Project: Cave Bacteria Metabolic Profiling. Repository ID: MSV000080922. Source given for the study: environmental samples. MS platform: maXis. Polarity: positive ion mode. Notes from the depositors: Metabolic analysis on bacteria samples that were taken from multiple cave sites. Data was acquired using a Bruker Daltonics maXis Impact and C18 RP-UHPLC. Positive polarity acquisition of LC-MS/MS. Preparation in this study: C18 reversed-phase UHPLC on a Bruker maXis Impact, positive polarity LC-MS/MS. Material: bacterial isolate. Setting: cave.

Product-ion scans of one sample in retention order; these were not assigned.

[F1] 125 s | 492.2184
101.0226 | 105
171.0753 | 260
182.0444 | 947
183.0482 | 91
183.1485 | 105
199.0719 | 136
229.1539 | 999
230.1584 | 234
246.0402 | 141
263.0690 | 161

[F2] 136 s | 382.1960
108.0797 | 80
110.0734 | 84
136.0751 | 288
164.1067 | 220
166.0860 | 92
192.0981 | 86
207.1487 | 999
208.1496 | 101
331.2188 | 81
339.1552 | 125

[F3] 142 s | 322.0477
129.1012 | 398
227.9842 | 262
229.9999 | 469
245.9939 | 440
248.0116 | 269
260.0097 | 999
278.0233 | 849
290.0197 | 752
308.0318 | 953
322.0481 | 414

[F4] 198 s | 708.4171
197.1253 | 277
213.1200 | 989
229.1515 | 285
298.1709 | 590
369.2415 | 244
397.2374 | 999
428.2068 | 590
468.3080 | 243
496.3039 | 948
497.3064 | 271

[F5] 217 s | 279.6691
98.0604 | 87
103.0550 | 211
120.0813 | 999
121.0835 | 91
171.1494 | 492
182.1175 | 221
197.1293 | 61
199.1453 | 148
200.1471 | 75
263.1401 | 170

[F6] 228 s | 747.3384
129.1017 | 56
147.1126 | 112
226.1548 | 111
232.0641 | 58
244.1655 | 999
245.1681 | 125
329.1157 | 48
357.1111 | 249
358.1136 | 56
747.3378 | 769

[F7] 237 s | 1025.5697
245.1127 | 148
455.2669 | 150
583.3268 | 302
584.3217 | 145
781.4625 | 393
782.4610 | 266
827.4326 | 999
828.4330 | 562
829.4332 | 194
1025.5682 | 668

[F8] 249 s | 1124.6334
583.3234 | 847
584.3234 | 540
781.4595 | 467
782.4624 | 453
827.4366 | 475
828.4268 | 460
829.4269 | 397
926.4963 | 999
927.4957 | 977
1124.6343 | 901

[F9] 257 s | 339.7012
110.0692 | 104
116.0697 | 148
167.0574 | 97
185.0717 | 182
185.1069 | 199
195.0927 | 192
212.1176 | 999
213.1231 | 166
223.0866 | 126
325.1997 | 281

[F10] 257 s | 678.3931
183.1487 | 609
211.1449 | 499
212.1169 | 789
217.1326 | 668
229.1546 | 999
325.1999 | 559
326.2058 | 364
353.1964 | 964
354.1969 | 332
678.3893 | 355

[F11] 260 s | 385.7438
120.0800 | 818
126.0547 | 188
171.1495 | 738
195.1115 | 167
197.1270 | 267
199.1437 | 999
200.1464 | 163
217.1329 | 182
296.1948 | 137
298.2121 | 181

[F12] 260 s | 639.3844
116.0682 | 500
120.0797 | 383
217.1307 | 463
229.1544 | 761
245.1267 | 329
263.1379 | 999
357.1118 | 496
513.2069 | 510
544.1707 | 329
545.1918 | 400

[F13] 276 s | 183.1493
91.0527 | 423
97.9688 | 433
107.0605 | 294
113.9618 | 309
115.0534 | 999
143.0744 | 331
144.0797 | 316
167.0716 | 361
168.0736 | 314
170.0817 | 297

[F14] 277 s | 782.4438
116.0748 | 213
120.0793 | 297
212.1040 | 270
217.1338 | 198
229.1537 | 261
237.0882 | 194
245.1228 | 192
360.1907 | 233
473.2744 | 999
474.2780 | 521

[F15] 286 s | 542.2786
116.0698 | 999
136.0764 | 495
155.0813 | 487
183.1483 | 515
213.0869 | 481
217.1321 | 449
229.1544 | 721
233.1390 | 718
261.1326 | 618
337.2223 | 341

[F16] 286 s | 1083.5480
337.2221 | 88
365.2163 | 119
577.2964 | 89
609.3372 | 69
676.3707 | 133
719.3409 | 83
839.4315 | 92
1055.5455 | 125
1056.5554 | 105
1083.5466 | 999

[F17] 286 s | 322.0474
153.9801 | 176
184.0826 | 189
227.9851 | 207
245.9963 | 330
248.0112 | 336
260.0107 | 999
278.0229 | 779
290.0205 | 511
308.0341 | 924
322.0473 | 599

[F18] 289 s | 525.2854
110.0710 | 130
120.0793 | 143
129.1065 | 147
133.0629 | 147
217.1163 | 222
217.1398 | 138
247.1288 | 110
314.1688 | 153
459.2544 | 109
525.2866 | 999

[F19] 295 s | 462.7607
110.0710 | 999
111.0721 | 270
144.0643 | 379
197.1021 | 374
225.0988 | 521
266.1237 | 274
266.2110 | 400
271.1405 | 310
325.1650 | 419
353.1557 | 383

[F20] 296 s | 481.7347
110.0707 | 983
129.1011 | 999
136.0720 | 602
188.0712 | 877
226.1141 | 624
324.1392 | 618
340.1272 | 657
450.7169 | 717
459.7177 | 712
481.7394 | 668

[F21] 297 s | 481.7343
84.0794 | 895
129.1012 | 725
134.0736 | 718
215.0632 | 748
223.1467 | 859
226.1230 | 999
306.1234 | 614
400.2147 | 644
438.1460 | 622
442.2012 | 644

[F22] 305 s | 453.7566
110.0705 | 999
176.0834 | 231
207.0874 | 325
221.1022 | 317
225.1109 | 273
250.1302 | 330
280.2267 | 414
307.1506 | 266
359.1544 | 222
394.1903 | 227

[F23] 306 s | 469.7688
110.0704 | 999
197.1026 | 258
225.0978 | 436
266.1235 | 258
271.1385 | 269
272.1241 | 241
280.2267 | 337
325.1606 | 266
353.1551 | 245
391.1747 | 283

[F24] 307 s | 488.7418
110.0706 | 347
294.1548 | 405
437.2424 | 413
442.7206 | 339
451.7218 | 446
457.7208 | 452
466.7278 | 431
479.7325 | 334
480.2376 | 354
488.7415 | 999

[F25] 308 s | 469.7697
110.0707 | 999
144.0651 | 369
197.1038 | 227
225.0972 | 346
255.0975 | 189
266.1244 | 187
271.1398 | 287
280.2261 | 380
325.1617 | 268
353.1559 | 246

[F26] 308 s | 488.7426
110.0701 | 633
300.1506 | 407
307.1587 | 457
442.7111 | 602
443.2079 | 537
457.7228 | 530
458.2241 | 421
466.7311 | 443
479.7357 | 677
488.7377 | 999

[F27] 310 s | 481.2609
84.9608 | 73
110.0698 | 111
116.0716 | 77
172.0948 | 93
183.0701 | 86
335.1481 | 115
358.9087 | 77
374.1609 | 95
426.2218 | 81
481.2600 | 999

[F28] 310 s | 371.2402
167.0545 | 134
185.0685 | 132
206.0589 | 219
229.0558 | 145
266.1259 | 116
273.1357 | 173
273.1415 | 197
288.9843 | 154
329.1870 | 221
371.2405 | 999

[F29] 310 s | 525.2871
110.9971 | 112
120.0796 | 94
129.1010 | 243
314.1730 | 133
314.7213 | 97
354.1420 | 109
409.7231 | 91
412.3507 | 93
509.0107 | 112
525.2877 | 999

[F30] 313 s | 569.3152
82.0774 | 179
110.0722 | 155
130.0509 | 225
201.1230 | 196
215.1431 | 212
243.1111 | 173
305.1295 | 169
309.1217 | 179
484.7837 | 157
569.3149 | 999

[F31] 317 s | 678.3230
116.0703 | 236
183.1488 | 892
211.1434 | 676
240.0393 | 187
258.0515 | 350
325.1286 | 999
326.1309 | 258
326.2068 | 294
353.1242 | 799
450.1741 | 167

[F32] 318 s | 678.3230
116.0698 | 191
183.1483 | 733
211.1436 | 740
229.1555 | 193
258.0514 | 413
325.1289 | 999
326.1300 | 172
326.2066 | 306
353.1247 | 616
354.1280 | 225

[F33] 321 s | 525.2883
84.0795 | 131
141.1338 | 96
157.1176 | 91
183.1479 | 111
197.1277 | 111
211.0849 | 99
395.1754 | 94
469.8323 | 88
519.0294 | 100
525.2851 | 999

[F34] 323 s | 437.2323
97.0659 | 79
147.0702 | 77
159.0920 | 90
208.0891 | 112
213.1243 | 88
229.1558 | 89
233.1912 | 259
326.2046 | 94
363.0895 | 78
437.2353 | 999

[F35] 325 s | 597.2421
98.9827 | 57
109.1010 | 51
155.0101 | 253
161.0941 | 49
229.0459 | 51
234.9802 | 71
271.2257 | 999
272.2296 | 351
273.2313 | 46
291.0007 | 47

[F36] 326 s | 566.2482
84.0485 | 290
155.0081 | 353
224.1367 | 316
265.0435 | 310
271.2258 | 999
295.1073 | 410
309.0100 | 340
316.0663 | 326
371.1180 | 356
412.2579 | 286

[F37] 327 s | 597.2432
97.1036 | 58
98.9843 | 93
109.1008 | 92
129.1028 | 57
155.0096 | 232
234.9743 | 92
271.2259 | 999
272.2303 | 252
273.2337 | 98
399.1377 | 58

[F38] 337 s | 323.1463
186.0084 | 226
201.0187 | 209
215.0337 | 253
219.0173 | 193
245.9944 | 329
260.0101 | 594
278.0216 | 796
290.0195 | 547
308.0324 | 508
323.1466 | 999

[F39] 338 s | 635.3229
84.0795 | 147
86.0964 | 150
129.1037 | 167
266.3039 | 160
285.2378 | 192
346.1637 | 143
349.0059 | 149
349.2401 | 150
390.1113 | 147
635.3224 | 999

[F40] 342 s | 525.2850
155.0142 | 120
234.9748 | 116
262.1293 | 111
271.2265 | 298
272.2296 | 122
289.1330 | 126
290.9962 | 97
321.1223 | 96
475.3287 | 90
525.2867 | 999

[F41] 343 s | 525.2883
119.0871 | 136
136.0745 | 146
172.0936 | 177
234.9818 | 130
244.1278 | 116
271.2256 | 235
280.1414 | 127
314.1723 | 150
428.0379 | 124
525.2890 | 999

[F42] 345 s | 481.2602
87.0415 | 94
125.1339 | 93
172.1001 | 98
187.1078 | 138
245.0759 | 118
266.1223 | 127
281.0046 | 97
308.2139 | 106
435.1821 | 96
481.2617 | 999

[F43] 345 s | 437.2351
98.0575 | 133
172.1000 | 216
211.1413 | 130
212.0868 | 191
317.9670 | 99
326.9548 | 104
327.9944 | 108
332.1439 | 117
357.1825 | 96
437.2343 | 999

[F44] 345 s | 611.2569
155.0110 | 249
156.0828 | 71
173.0221 | 65
209.0726 | 78
211.0345 | 91
234.9759 | 58
284.2797 | 57
285.2417 | 999
286.2461 | 196
287.2513 | 62

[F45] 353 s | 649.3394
211.0979 | 56
244.2487 | 57
299.2615 | 73
334.0917 | 57
349.0043 | 128
425.1636 | 76
437.1803 | 58
476.7641 | 65
496.0616 | 57
649.3372 | 999

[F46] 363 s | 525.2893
110.0713 | 106
172.0947 | 257
183.1435 | 93
266.1291 | 109
267.1327 | 79
271.2376 | 89
294.1212 | 88
332.0531 | 80
415.1568 | 81
525.2854 | 999

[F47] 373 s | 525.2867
106.1013 | 86
113.0969 | 100
149.0583 | 78
283.0864 | 95
294.1227 | 107
314.1652 | 91
337.1029 | 116
338.1806 | 91
461.0107 | 80
525.2855 | 999

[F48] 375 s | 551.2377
98.9831 | 47
136.9997 | 44
155.0114 | 175
172.0980 | 54
225.2254 | 47
234.9751 | 207
291.0038 | 112
299.2569 | 999
300.2608 | 326
309.0123 | 64

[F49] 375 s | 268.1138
77.0373 | 489
87.0439 | 595
97.1012 | 588
101.0543 | 978
105.0371 | 999
105.0608 | 559
116.0053 | 539
119.0416 | 489
149.0590 | 617
170.1130 | 595

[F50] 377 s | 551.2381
95.0864 | 64
98.9824 | 145
123.1143 | 44
155.0099 | 330
234.9753 | 213
235.9819 | 51
291.0023 | 141
299.2581 | 999
300.2598 | 297
301.2640 | 67

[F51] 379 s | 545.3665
87.0423 | 162
301.1795 | 148
303.1596 | 134
317.1411 | 106
323.1595 | 159
335.1581 | 225
336.1491 | 106
353.1555 | 92
393.1403 | 87
545.3653 | 999

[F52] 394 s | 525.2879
91.0574 | 85
106.9529 | 78
113.9972 | 85
235.1397 | 74
246.0009 | 77
261.1262 | 75
271.2296 | 102
301.0607 | 79
301.1385 | 75
525.2904 | 999

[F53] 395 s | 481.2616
109.0663 | 87
130.0873 | 89
130.1123 | 91
172.0953 | 78
191.0163 | 85
254.0984 | 83
311.2517 | 84
356.1727 | 91
429.9936 | 82
481.2611 | 999

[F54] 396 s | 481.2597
112.1120 | 80
172.0971 | 140
213.1038 | 85
247.0341 | 85
248.0193 | 70
263.1926 | 71
347.1706 | 81
357.1938 | 74
473.1041 | 82
481.2609 | 999

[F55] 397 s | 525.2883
185.1309 | 84
192.0121 | 83
214.1241 | 79
215.9196 | 79
249.1130 | 93
254.0979 | 137
289.1738 | 80
305.0535 | 81
374.8652 | 92
525.2891 | 999

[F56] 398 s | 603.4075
103.0402 | 95
139.1242 | 79
172.0891 | 75
186.1073 | 84
223.8957 | 102
280.1688 | 77
375.1401 | 81
445.2120 | 77
448.0939 | 78
603.4064 | 999

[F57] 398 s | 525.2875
130.0714 | 60
172.0961 | 77
240.0855 | 101
289.0181 | 70
292.1694 | 62
328.1725 | 68
336.0582 | 61
408.2318 | 64
523.2703 | 71
525.2884 | 999

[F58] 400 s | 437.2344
117.0696 | 99
158.0806 | 96
172.0937 | 99
194.0889 | 95
198.1223 | 97
211.1447 | 104
229.1444 | 165
331.2278 | 95
355.1527 | 95
437.2352 | 999

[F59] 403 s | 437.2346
129.1005 | 101
137.1336 | 79
151.0697 | 89
162.1250 | 78
172.0978 | 124
179.1031 | 82
182.1218 | 81
280.0421 | 75
355.1623 | 110
437.2356 | 999

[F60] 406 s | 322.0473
167.0851 | 488
178.0753 | 209
205.0619 | 302
248.0120 | 248
260.0116 | 793
278.0219 | 541
290.0236 | 629
308.0315 | 999
309.0352 | 322
322.0471 | 417

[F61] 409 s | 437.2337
141.1432 | 89
153.0997 | 82
183.1509 | 80
215.1490 | 81
249.1317 | 77
278.8761 | 78
282.1487 | 90
327.8936 | 86
347.1889 | 101
437.2351 | 999

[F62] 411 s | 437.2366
84.0777 | 81
101.0583 | 96
154.9698 | 151
172.0953 | 82
178.0488 | 84
191.0602 | 87
358.1262 | 84
396.4067 | 86
419.1765 | 82
437.2346 | 999

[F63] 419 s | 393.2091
107.0857 | 115
147.0390 | 112
182.0604 | 137
217.0250 | 120
275.1014 | 122
309.9998 | 122
311.1629 | 146
312.9924 | 130
346.2007 | 112
393.2094 | 999

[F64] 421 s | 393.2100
84.9622 | 139
145.0404 | 198
147.0101 | 134
195.0067 | 125
311.1651 | 192
316.1584 | 125
327.1790 | 332
330.1291 | 149
347.1795 | 145
393.2090 | 999

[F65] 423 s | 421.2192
69.9019 | 67
87.0490 | 63
95.0457 | 64
155.0935 | 62
177.0438 | 66
212.0927 | 73
283.0877 | 63
304.1479 | 85
349.2067 | 116
421.2184 | 999

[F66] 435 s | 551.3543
106.1158 | 63
136.1183 | 64
158.0833 | 65
261.0876 | 66
277.2177 | 74
299.2552 | 136
301.1330 | 90
313.0661 | 69
425.2170 | 68
551.3538 | 999

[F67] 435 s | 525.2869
158.0883 | 71
209.1357 | 59
217.1154 | 96
233.1140 | 69
249.1077 | 136
268.1170 | 59
301.1394 | 71
304.8380 | 61
311.0961 | 62
525.2881 | 999

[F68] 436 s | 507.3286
158.0809 | 73
160.0035 | 56
172.0963 | 106
205.0736 | 51
282.0985 | 50
297.1348 | 59
313.1329 | 50
317.2165 | 50
460.1666 | 50
507.3283 | 999

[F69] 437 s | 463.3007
111.0453 | 64
149.0221 | 61
156.0694 | 58
180.1369 | 56
248.9779 | 58
278.0036 | 76
327.2254 | 86
337.1609 | 67
377.2433 | 59
463.3015 | 999

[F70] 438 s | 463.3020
158.0758 | 75
164.0391 | 71
185.1091 | 82
186.0822 | 116
186.1198 | 76
285.1771 | 68
303.1778 | 92
325.2343 | 66
353.1925 | 67
463.3011 | 999

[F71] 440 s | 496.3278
89.0578 | 156
133.0908 | 113
191.1095 | 108
197.1347 | 104
209.0695 | 106
254.0977 | 107
327.2890 | 186
369.1408 | 181
437.2382 | 117
496.3287 | 999

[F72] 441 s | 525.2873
85.9397 | 62
172.0958 | 145
181.0852 | 62
205.1333 | 70
249.1107 | 66
301.1451 | 68
313.2102 | 99
314.1608 | 62
365.2023 | 61
525.2896 | 999

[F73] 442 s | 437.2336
185.0099 | 118
257.0571 | 95
306.0782 | 90
311.1511 | 105
333.1660 | 104
337.1800 | 159
355.1877 | 93
356.2173 | 91
414.1726 | 175
437.2333 | 999

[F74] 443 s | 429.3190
168.2178 | 68
210.0853 | 71
290.7982 | 77
311.2923 | 163
320.1381 | 93
331.1734 | 77
340.2237 | 95
342.2065 | 73
388.2875 | 72
429.3172 | 999

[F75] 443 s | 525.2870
164.9349 | 103
198.0467 | 80
249.1104 | 122
271.2234 | 94
301.1356 | 115
301.2150 | 110
355.2313 | 89
449.9512 | 74
479.2194 | 79
525.2870 | 999

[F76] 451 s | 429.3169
87.0433 | 94
101.0614 | 115
106.0707 | 88
120.0782 | 85
208.9602 | 85
219.0589 | 88
233.0896 | 98
345.8121 | 89
410.0811 | 97
429.3165 | 999

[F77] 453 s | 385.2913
82.0647 | 89
109.1064 | 91
144.0508 | 85
208.1679 | 73
214.1586 | 68
235.1212 | 72
240.0788 | 106
327.1786 | 85
327.2277 | 76
385.2900 | 999

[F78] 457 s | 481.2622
64.0149 | 88
163.9144 | 63
164.9212 | 66
171.0553 | 63
172.0982 | 73
215.0673 | 62
259.1351 | 62
297.2264 | 71
303.1017 | 69
481.2619 | 999

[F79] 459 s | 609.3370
119.0610 | 151
130.0849 | 136
187.9514 | 138
188.9365 | 191
291.2291 | 206
313.2679 | 164
362.2906 | 138
529.3962 | 140
537.4883 | 204
609.3385 | 999

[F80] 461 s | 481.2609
87.0433 | 83
98.0574 | 83
121.0429 | 95
130.0894 | 80
172.0992 | 116
177.0527 | 84
208.1077 | 101
232.1376 | 81
325.7694 | 86
481.2626 | 999

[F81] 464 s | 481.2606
105.0699 | 59
172.1014 | 138
188.0114 | 62
238.1502 | 78
249.0060 | 62
254.1008 | 67
284.1923 | 74
343.2206 | 88
368.1980 | 69
481.2627 | 999

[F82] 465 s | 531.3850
87.0471 | 70
157.1151 | 123
158.0833 | 73
169.0878 | 76
172.1039 | 138
181.0211 | 68
229.1517 | 81
254.1050 | 72
283.8474 | 70
531.3861 | 999

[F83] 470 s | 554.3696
117.0906 | 47
188.0414 | 33
198.9626 | 33
283.1544 | 45
307.1468 | 38
375.8199 | 32
433.0530 | 33
457.9983 | 34
552.5208 | 32
554.3710 | 999

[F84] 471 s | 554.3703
96.9248 | 41
105.0719 | 32
184.9791 | 33
240.0941 | 32
301.1388 | 69
313.1972 | 33
315.1950 | 35
329.1685 | 41
552.4970 | 54
554.3688 | 999

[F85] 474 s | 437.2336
86.0932 | 79
87.0414 | 79
156.8957 | 77
158.9756 | 82
170.9980 | 114
172.1005 | 95
184.8844 | 85
294.0749 | 78
295.1394 | 78
437.2340 | 999

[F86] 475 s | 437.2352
86.0595 | 82
137.1011 | 116
148.1086 | 82
202.0927 | 83
273.1988 | 80
294.0410 | 77
297.1784 | 75
319.6526 | 81
348.9502 | 95
437.2361 | 999

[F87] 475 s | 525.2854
85.1032 | 73
177.1321 | 52
216.9780 | 50
234.9850 | 47
236.1465 | 47
252.8949 | 123
310.8926 | 47
367.2184 | 54
447.0885 | 54
525.2906 | 999

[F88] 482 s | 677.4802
169.9964 | 91
172.0918 | 117
238.1703 | 98
251.1281 | 87
306.1168 | 94
436.2735 | 101
446.8369 | 103
487.7824 | 87
636.1458 | 90
677.4797 | 999

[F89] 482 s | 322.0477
152.9964 | 210
201.0193 | 174
227.9843 | 339
230.0020 | 174
245.9960 | 460
260.0107 | 890
278.0215 | 985
290.0214 | 754
308.0318 | 999
322.0496 | 551

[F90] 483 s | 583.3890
136.0674 | 39
169.1318 | 40
286.8359 | 41
305.2513 | 38
395.2914 | 40
404.0937 | 38
481.2411 | 42
505.3282 | 41
517.9793 | 48
583.3898 | 999

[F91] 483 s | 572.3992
172.0947 | 273
268.1120 | 230
332.2133 | 226
371.2418 | 244
389.2504 | 680
447.2939 | 999
506.3390 | 240
563.3795 | 409
569.3080 | 662
570.3203 | 312

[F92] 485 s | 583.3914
133.0830 | 30
173.1042 | 29
175.1366 | 34
211.1039 | 24
279.0322 | 21
331.2109 | 27
371.2278 | 25
485.2394 | 22
557.6120 | 22
583.3926 | 999

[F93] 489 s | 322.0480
186.0072 | 155
227.9880 | 399
229.9986 | 277
248.0177 | 470
260.0122 | 898
278.0242 | 751
287.2381 | 165
290.0228 | 999
308.0312 | 808
322.0452 | 333

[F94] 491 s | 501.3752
95.0903 | 115
106.0156 | 93
158.9608 | 92
165.0508 | 180
172.1001 | 120
177.0741 | 102
184.8854 | 92
193.0504 | 90
430.6824 | 120
501.3762 | 999

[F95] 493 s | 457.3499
76.8909 | 72
87.0472 | 98
94.0773 | 84
121.0673 | 79
148.9835 | 93
172.0966 | 105
184.8871 | 112
209.0785 | 73
312.1387 | 67
457.3485 | 999

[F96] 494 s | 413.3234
51.9163 | 79
79.0551 | 89
111.1230 | 78
130.0898 | 80
151.1508 | 81
212.2464 | 87
218.1982 | 78
247.0531 | 85
327.0729 | 83
413.3240 | 999

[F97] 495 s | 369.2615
109.1028 | 102
151.9975 | 94
166.0825 | 110
171.1362 | 91
181.0294 | 104
221.0143 | 90
281.1916 | 99
308.1305 | 93
350.1736 | 108
369.2629 | 999

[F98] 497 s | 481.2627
53.0453 | 73
117.9878 | 77
140.0709 | 83
172.0994 | 103
184.8875 | 75
254.0988 | 100
343.1751 | 76
426.2881 | 73
479.2500 | 79
481.2637 | 999

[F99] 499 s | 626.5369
299.2612 | 256
327.2616 | 245
327.2878 | 242
328.2865 | 256
356.2787 | 336
537.4922 | 498
538.4856 | 270
551.4984 | 315
623.0300 | 999
624.0414 | 630

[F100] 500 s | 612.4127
95.0854 | 28
233.1781 | 33
389.2540 | 29
447.2957 | 34
505.3335 | 34
537.4890 | 76
538.4982 | 39
563.3832 | 38
594.5018 | 33
612.4130 | 999
